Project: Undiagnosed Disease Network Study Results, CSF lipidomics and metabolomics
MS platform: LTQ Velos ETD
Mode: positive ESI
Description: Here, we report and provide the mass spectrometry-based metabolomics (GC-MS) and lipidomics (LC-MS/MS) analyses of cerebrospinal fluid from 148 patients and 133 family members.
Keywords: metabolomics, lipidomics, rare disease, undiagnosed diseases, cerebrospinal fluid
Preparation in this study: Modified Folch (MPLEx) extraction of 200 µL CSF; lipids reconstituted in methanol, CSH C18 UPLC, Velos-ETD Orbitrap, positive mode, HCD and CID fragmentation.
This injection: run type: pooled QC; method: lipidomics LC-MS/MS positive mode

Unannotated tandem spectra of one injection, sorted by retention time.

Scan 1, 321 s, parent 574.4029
184.1357: 3
299.9316: 11
321.6678: 4
322.3513: 6
344.4258: 5
425.1944: 3
454.3466: 4
476.2473: 4
497.3366: 7
498.2094: 5
511.2792: 4
514.4900: 7
526.7729: 4
527.4987: 8
528.4070: 3
529.3680: 4
530.3738: 4
539.3008: 11
556.2294: 27
557.2493: 54
564.8065: 36
565.5673: 100

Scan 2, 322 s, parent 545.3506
267.1573: 17
313.2787: 21
367.3362: 16
371.2670: 21
374.8473: 23
383.1871: 23
393.2525: 36
415.5122: 17
419.2503: 52
446.1728: 17
453.0926: 22
464.2539: 15
468.4218: 19
471.0289: 13
477.3604: 43
485.2469: 100
487.2535: 13
489.2297: 79
501.5039: 32
526.9601: 33
528.3766: 21
536.7247: 100

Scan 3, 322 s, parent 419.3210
133.0844: 4
134.0906: 4
149.0794: 2
150.0856: 2
162.1110: 20
163.1172: 44
190.0839: 7
191.0901: 88
191.1123: 2
192.0962: 100
208.1165: 4
209.1228: 62
372.3098: 4
373.3163: 7

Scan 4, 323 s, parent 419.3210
162.1094: 3
163.1419: 6
190.0873: 2
191.0773: 14
192.0908: 13
208.1784: 11
209.1039: 100
372.3542: 6
373.3096: 11
400.3365: 17
401.3090: 28

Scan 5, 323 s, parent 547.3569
387.3262: 4
417.3134: 7
421.2451: 8
457.4216: 8
469.1810: 5
471.3381: 5
473.3467: 4
475.4924: 6
487.1931: 73
488.2370: 13
489.3760: 8
499.2626: 10
503.1143: 7
505.2532: 6
511.2108: 6
515.2567: 6
528.2465: 10
529.3675: 100
530.3301: 76
538.1843: 6
538.9794: 9
541.0980: 30

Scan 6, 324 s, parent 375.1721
263.0476: 59
319.1103: 100
375.1735: 48

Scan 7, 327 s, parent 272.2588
87.0982: 1
100.1162: 10
104.1443: 1
254.2847: 12
255.2929: 5
272.2566: 100

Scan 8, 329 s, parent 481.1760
165.0315: 6
181.0265: 11
189.0317: 5
195.0423: 37
245.0944: 14
283.1097: 3
313.1208: 8
369.0509: 12
369.1834: 8
425.1138: 100
481.1758: 27

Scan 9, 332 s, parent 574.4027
441.1441: 12
456.0276: 8
471.2097: 19
487.4217: 22
488.4002: 15
493.3544: 8
497.3152: 26
498.5013: 8
502.8615: 9
514.3224: 27
515.1669: 15
516.4590: 10
521.5498: 8
530.4061: 8
537.3088: 9
538.2535: 12
539.3416: 36
555.6078: 13
556.4099: 66
557.3510: 100
565.4390: 28
566.6535: 13

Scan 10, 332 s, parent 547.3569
341.3452: 5
399.1928: 4
403.4645: 4
431.3679: 4
459.1768: 5
471.2558: 6
474.7311: 4
485.4636: 9
487.2031: 61
488.3350: 23
489.2754: 10
503.3679: 7
504.3516: 4
511.3147: 5
517.4081: 4
525.0861: 5
529.2664: 100
530.3280: 71
536.8638: 4
538.1779: 49
539.0486: 10
541.1524: 12

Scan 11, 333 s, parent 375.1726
263.0477: 48
319.1104: 100
375.1736: 61

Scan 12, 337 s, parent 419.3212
133.0846: 4
134.0908: 3
149.0795: 2
150.0859: 3
162.1112: 22
163.1173: 46
190.0842: 6
191.0903: 88
191.1117: 2
192.0963: 100
208.1168: 3
209.1230: 66
372.3105: 4
373.3166: 8

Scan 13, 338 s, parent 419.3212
162.1542: 3
163.1474: 6
190.0770: 2
191.1018: 14
192.0994: 13
208.2397: 13
209.1061: 100
372.3222: 7
373.2799: 11
400.2970: 17
401.2753: 27

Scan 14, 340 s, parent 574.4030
221.1201: 5
327.3024: 4
352.0530: 5
363.2590: 4
366.9629: 5
400.8744: 4
416.3277: 10
425.4066: 8
468.3870: 4
487.4237: 8
488.2547: 6
497.2236: 8
514.2908: 5
517.6295: 4
523.8708: 5
524.8435: 13
539.3479: 11
542.3806: 7
555.4042: 5
556.4127: 100
557.4211: 66
566.1672: 7

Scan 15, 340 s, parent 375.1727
263.0479: 47
319.1106: 100
375.1739: 60

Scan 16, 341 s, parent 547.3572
237.2579: 3
397.3319: 2
404.2280: 2
417.2765: 3
431.2543: 4
457.3371: 2
459.3627: 4
473.3262: 3
475.0972: 18
487.2459: 70
488.3336: 23
489.1650: 2
495.0237: 5
503.3025: 3
511.3580: 6
512.4236: 2
528.6339: 6
529.3357: 36
530.4175: 49
538.1532: 100
538.9243: 38

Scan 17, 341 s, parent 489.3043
151.8775: 3
190.0791: 3
319.1052: 4
320.1140: 13
321.1164: 12
339.9886: 2
348.8693: 2
354.3518: 3
372.3761: 2
375.1759: 11
376.1762: 58
377.1789: 100
432.2364: 4
433.2422: 16

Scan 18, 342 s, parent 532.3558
319.1098: 5
375.1732: 100
431.2356: 82
487.2986: 30
532.3517: 5

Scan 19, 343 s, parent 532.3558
431.1964: 24
487.2697: 100
487.9650: 2

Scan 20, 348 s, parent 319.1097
215.1438: 2
233.1542: 7
263.0474: 100
301.2173: 4
319.1103: 69

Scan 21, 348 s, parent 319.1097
233.1465: 11
263.0228: 100
301.2405: 15

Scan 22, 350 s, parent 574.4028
210.9820: 8
444.2799: 10
451.5369: 19
452.4398: 16
484.4467: 6
487.5061: 8
488.3555: 8
497.3898: 19
511.3026: 6
514.1528: 11
516.0990: 10
529.1760: 5
530.3452: 5
531.2931: 5
532.3416: 8
539.2839: 31
542.3597: 5
555.1014: 12
556.3621: 100
557.4145: 72
565.8679: 25
574.4009: 39

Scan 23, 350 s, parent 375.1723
263.0477: 47
319.1104: 100
375.1736: 60

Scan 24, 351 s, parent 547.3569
475.0321: 12
487.2905: 16
488.3675: 4
529.3277: 18
530.4048: 11
537.7844: 22
538.5585: 100
539.4226: 3

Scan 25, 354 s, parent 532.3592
403.2103: 3
431.2042: 11
487.2353: 48
515.3143: 100

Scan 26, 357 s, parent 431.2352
263.0475: 20
319.1101: 81
375.1732: 100

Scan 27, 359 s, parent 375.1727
263.0477: 47
319.1104: 100
375.1736: 59

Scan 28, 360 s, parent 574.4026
286.1823: 19
341.2546: 23
347.2664: 16
367.1682: 13
371.0656: 15
411.2909: 25
472.4119: 23
480.9570: 95
481.8200: 34
482.4843: 20
487.5755: 69
488.3746: 100
497.3231: 36
500.3709: 36
516.4619: 18
518.4417: 13
521.4135: 19
523.5272: 17
529.3677: 14
539.4266: 38
556.8928: 74
557.5238: 34

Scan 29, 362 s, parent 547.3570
213.2720: 3
239.1267: 5
266.9997: 4
293.3462: 4
319.1302: 3
335.3864: 2
390.3392: 4
431.2788: 3
459.3595: 3
462.4268: 3
481.2058: 4
487.3766: 100
488.3931: 41
489.3966: 3
493.3090: 3
503.3799: 3
515.2798: 3
529.3298: 52
530.4636: 55
538.2745: 23
538.9634: 6
540.7499: 4

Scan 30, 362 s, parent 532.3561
431.1900: 22
487.2805: 100
515.3379: 19

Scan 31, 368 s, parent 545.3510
195.2161: 9
226.1613: 9
265.2368: 10
341.1981: 8
345.3745: 8
355.0641: 13
371.3328: 7
387.3611: 9
433.5013: 8
455.3984: 10
467.2905: 10
469.4772: 14
471.5147: 15
472.4850: 7
485.1651: 25
489.2578: 100
509.3912: 18
513.4121: 13
514.7922: 9
519.0695: 9
527.3998: 66
528.4794: 54

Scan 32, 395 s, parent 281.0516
111.1159: 4
123.1156: 6
149.0373: 5
153.1198: 4
183.2241: 4
193.0856: 5
206.2310: 12
207.1469: 17
209.0914: 4
217.2076: 5
221.1491: 10
223.1904: 5
225.0780: 6
235.1183: 14
237.2190: 5
239.1781: 16
245.2614: 23
249.2922: 5
253.2598: 8
263.2193: 100
264.2208: 11
267.0678: 4

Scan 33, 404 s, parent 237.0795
109.1017: 6
137.1271: 3
139.1614: 2
153.1779: 3
159.1773: 2
163.1604: 4
167.1489: 5
177.1691: 10
179.2011: 18
181.1949: 4
191.2408: 14
193.1132: 4
195.1711: 9
196.0907: 3
205.1524: 4
209.1875: 17
218.2477: 7
219.1346: 100
220.0477: 5
237.0778: 20

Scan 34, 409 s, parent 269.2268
109.1303: 9
123.0979: 11
131.0500: 7
133.1651: 7
137.1174: 10
143.1367: 7
145.1547: 11
147.1299: 11
157.1604: 11
159.1804: 18
161.1454: 13
171.1066: 16
173.2029: 39
175.1695: 10
185.1264: 51
187.1658: 21
199.1746: 63
213.1341: 100
227.1717: 95
233.1760: 15
241.1771: 25
251.2259: 36

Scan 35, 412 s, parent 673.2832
198.9929: 6
331.0871: 17
387.1503: 20
505.0958: 23
561.1589: 100
617.2211: 69
673.2844: 13

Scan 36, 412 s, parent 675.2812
200.9896: 6
331.0861: 2
332.0907: 2
333.0840: 14
388.1530: 3
389.1470: 18
506.0996: 4
507.0927: 21
561.1587: 3
562.1617: 13
563.1561: 100
618.2245: 8
619.2188: 67
675.2824: 13

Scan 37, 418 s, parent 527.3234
135.0681: 3
191.1245: 45
207.1541: 2
208.2054: 5
227.0911: 3
327.1571: 4
328.3238: 3
398.1018: 42
437.4111: 4
439.2335: 2
453.3995: 6
454.2112: 34
467.2469: 9
469.2579: 6
491.4123: 3
495.4479: 3
508.6555: 11
510.3625: 100

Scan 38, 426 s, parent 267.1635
123.0790: 30
126.9285: 6
163.1227: 8
169.0935: 48
176.1554: 6
179.1601: 9
183.1204: 28
185.2115: 6
194.9325: 6
197.0745: 15
203.1332: 11
207.1899: 19
209.1359: 24
211.1447: 22
221.1199: 11
223.1402: 6
225.2567: 20
231.2128: 19
235.1099: 7
239.1563: 13
249.1661: 100
250.2693: 6

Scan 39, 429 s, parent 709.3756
481.1237: 34
551.0079: 14
579.3162: 20
621.0930: 12
624.2199: 11
633.3851: 11
646.2237: 13
648.6638: 11
649.4089: 68
650.5815: 23
651.3803: 47
653.2159: 36
665.4037: 13
666.3821: 73
667.3496: 17
670.6411: 11
673.2863: 31
674.9200: 11
677.4608: 13
690.5255: 29
691.4099: 100
692.4642: 55

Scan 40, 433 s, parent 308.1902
129.0586: 12
168.1225: 3
171.1077: 15
176.0675: 30
218.1573: 17
267.1689: 100
267.8586: 3
272.1923: 6
285.1288: 15
290.3216: 39
291.2524: 3

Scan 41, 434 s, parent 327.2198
115.0868: 4
267.1639: 100
268.1674: 21
285.1744: 43
286.1780: 11

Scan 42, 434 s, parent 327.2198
267.1292: 100
268.1190: 13
285.1003: 12
286.1283: 3
309.1681: 4

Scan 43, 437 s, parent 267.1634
95.1252: 5
111.1406: 7
123.1533: 28
127.0466: 5
155.0803: 5
161.1356: 6
163.1980: 5
165.1630: 5
169.0456: 41
179.0519: 11
185.1975: 7
197.2227: 14
203.2218: 9
207.2468: 12
209.0421: 11
211.1054: 32
225.2598: 13
231.2926: 15
235.2140: 13
239.1264: 5
249.0944: 100
250.0549: 6

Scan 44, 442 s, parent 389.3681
132.1215: 1
133.1277: 31
162.1432: 13
172.1162: 1
178.1630: 1
179.1698: 16
298.3052: 2
325.3158: 3
343.3262: 3
371.3602: 2
372.3419: 6
389.3689: 100

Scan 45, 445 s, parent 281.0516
123.0773: 9
165.1558: 5
169.1556: 11
179.1908: 4
193.1613: 8
203.1438: 5
206.1591: 7
207.1665: 15
211.0535: 4
221.2300: 12
223.0221: 9
225.1137: 13
235.2523: 17
237.0945: 5
239.1969: 13
240.1601: 10
245.1774: 25
249.2063: 5
253.2120: 7
263.1652: 100
264.2825: 17
272.3124: 5

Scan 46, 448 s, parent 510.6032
133.0846: 6
134.0908: 5
150.0858: 3
162.1112: 9
163.1174: 49
164.1236: 33
191.0903: 39
192.0964: 100
193.1024: 36
209.1232: 3
210.1293: 72
211.1342: 3

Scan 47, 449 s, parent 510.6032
150.1925: 3
162.1233: 4
163.1035: 13
164.1417: 4
191.0814: 17
192.1003: 35
193.0909: 12
209.1744: 7
210.0948: 100
211.0811: 6
490.7692: 5
492.5729: 59
493.3300: 6

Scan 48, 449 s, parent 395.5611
94.0802: 3
95.0863: 100
96.0930: 4

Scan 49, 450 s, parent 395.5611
95.0722: 71
96.1351: 6
209.0395: 2
239.2355: 3
265.2565: 2
267.2078: 4
281.1474: 4
293.2370: 3
307.1504: 5
321.2112: 4
335.1877: 9
337.1949: 5
351.2307: 2
352.2038: 2
353.3111: 2
359.2500: 4
363.3008: 3
377.4250: 100
378.3446: 11

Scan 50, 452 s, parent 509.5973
133.0845: 8
134.0906: 3
149.0795: 3
150.0856: 2
162.1111: 29
163.1174: 57
164.1236: 21
190.0841: 9
191.0903: 82
191.1116: 3
192.0964: 100
193.1025: 22
209.1230: 44
210.1293: 50
509.5977: 2

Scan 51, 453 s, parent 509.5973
133.1208: 3
149.1426: 3
150.0763: 2
162.0944: 11
163.0919: 12
190.1685: 5
191.0737: 36
192.0796: 44
193.0620: 9
209.1125: 70
210.1092: 74
211.0386: 4
411.2867: 4
449.2807: 3
489.5958: 3
490.6769: 43
491.5791: 100
492.2356: 4

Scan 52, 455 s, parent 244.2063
135.1214: 1
167.1439: 3
172.0014: 1
182.0807: 1
183.9270: 3
185.0023: 1
186.1505: 2
188.1563: 1
199.1659: 1
200.1675: 1
209.1947: 1
215.2652: 1
226.2102: 13
227.0923: 8
244.2049: 100

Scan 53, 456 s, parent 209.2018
113.1005: 3
121.1582: 4
123.0946: 2
135.0520: 3
139.1028: 14
149.1139: 30
151.1593: 6
153.1090: 8
163.1945: 7
167.1944: 22
173.1611: 3
177.2020: 3
181.2169: 5
182.1711: 33
191.0661: 100
192.1671: 19

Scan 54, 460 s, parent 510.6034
133.0844: 5
134.0908: 4
150.0857: 3
162.1110: 10
163.1173: 51
164.1235: 32
191.0902: 42
191.1121: 2
192.0963: 100
193.1023: 36
209.1230: 3
210.1292: 75
211.1339: 3
255.2327: 6

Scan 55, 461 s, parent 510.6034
150.0783: 3
162.1088: 4
163.1228: 13
164.1328: 3
191.0797: 17
192.0674: 35
193.0743: 14
210.0971: 100
211.0951: 7
490.5813: 4
492.5831: 70
493.3962: 14

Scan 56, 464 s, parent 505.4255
188.0633: 3
189.1006: 5
206.0674: 7
282.3115: 2
411.3127: 3
428.2326: 2
429.3404: 2
430.9710: 2
443.3338: 2
445.2638: 7
446.4215: 3
447.3828: 100
448.1785: 2
461.4680: 4
462.4562: 2
469.4337: 9
473.3929: 5
476.5691: 5
487.3775: 36
488.3331: 24
496.9906: 3

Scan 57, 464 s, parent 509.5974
133.0842: 6
161.1061: 3
162.1110: 27
163.1172: 56
164.1235: 20
173.0800: 2
190.0834: 13
191.0900: 83
191.1103: 2
192.0962: 100
193.1023: 22
209.1226: 42
210.1291: 48
211.1351: 5
490.5872: 3
491.5908: 3
509.6005: 4

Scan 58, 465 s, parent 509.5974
133.0804: 3
149.0983: 3
150.0659: 3
162.1159: 12
163.1295: 12
164.1443: 2
190.0904: 5
191.1176: 36
192.0692: 42
193.0835: 10
209.0984: 72
210.0705: 74
211.0808: 3
461.6964: 2
463.5646: 57
489.5357: 3
491.5509: 100

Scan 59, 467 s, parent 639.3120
337.0245: 3
338.0279: 3
339.0290: 2
393.0875: 5
394.0909: 8
395.0922: 6
471.1253: 3
525.1794: 3
526.1851: 14
527.1873: 30
582.2480: 24
583.2503: 100
639.3141: 15

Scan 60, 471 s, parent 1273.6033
217.0026: 2
337.0281: 6
393.0887: 9
469.1203: 3
525.1861: 25
581.2448: 100
583.2320: 2
637.3077: 24
868.6508: 2
1055.7207: 2
1068.7128: 2
1154.9777: 3
1165.6600: 3
1190.0894: 2

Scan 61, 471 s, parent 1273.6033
525.1557: 12
581.2130: 36
637.2792: 100

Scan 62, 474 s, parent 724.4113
339.2162: 14
430.2060: 17
449.4548: 24
518.3871: 13
519.3741: 13
542.2911: 22
581.3708: 14
622.3805: 18
626.3826: 14
637.1597: 74
638.2247: 100
639.4265: 39
652.5751: 17
664.1212: 13
666.5487: 17
674.4607: 19
675.4515: 23
676.6995: 14
690.4106: 13
692.6000: 18
706.5285: 91
707.4605: 52

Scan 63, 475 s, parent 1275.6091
525.2535: 12
526.1893: 11
527.2313: 4
581.2877: 25
582.2916: 37
583.2648: 19
637.3712: 58
638.3672: 100
639.3622: 59
